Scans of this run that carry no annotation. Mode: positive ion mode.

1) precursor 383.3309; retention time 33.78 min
157.112:1 239.161:1 247.173:1 253.115:2 295.166:2 301.223:1 309.221:1 323.207:4 325.123:1 327.132:4 347.155:1 365.274:11 366.268:1 383.331:100

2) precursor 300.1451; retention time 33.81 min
199.084:31 200.104:32 225.268:9 226.159:7 240.268:24 242.164:9 243.199:7 244.238:7 254.285:13 258.144:12 264.192:9 281.181:6 282.242:100 283.175:77

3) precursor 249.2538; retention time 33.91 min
118.143:29 132.116:100 189.120:3 191.213:1 203.168:2 207.071:2 221.209:1 231.183:12 232.129:1

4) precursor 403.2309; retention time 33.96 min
255.132:2 271.145:2 273.158:2 283.280:100 284.314:29 329.136:39 343.211:5 345.202:3 359.116:3 361.259:4 367.289:3 384.360:7 385.289:20 386.294:5

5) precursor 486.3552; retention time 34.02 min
106.050:79 133.086:57 229.220:52 256.924:57 285.075:56 343.129:100 429.894:54 475.467:55

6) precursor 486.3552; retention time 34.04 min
283.274:6 398.235:6 399.257:100 401.208:21 423.156:5 426.380:25 428.225:17 441.488:7 442.338:7 450.283:11 451.369:10 467.446:12 468.392:67 469.294:64

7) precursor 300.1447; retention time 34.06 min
199.103:40 200.056:30 215.079:6 225.220:9 226.208:8 240.296:15 242.099:6 254.266:13 256.293:7 258.115:14 265.169:7 281.219:7 282.224:100 283.158:80

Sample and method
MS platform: LTQ Velos ETD
Study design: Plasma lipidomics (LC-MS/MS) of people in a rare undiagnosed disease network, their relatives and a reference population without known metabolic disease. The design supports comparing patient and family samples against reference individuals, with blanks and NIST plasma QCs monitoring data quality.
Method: LC-MS/MS lipidomics positive mode
Run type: blank
Data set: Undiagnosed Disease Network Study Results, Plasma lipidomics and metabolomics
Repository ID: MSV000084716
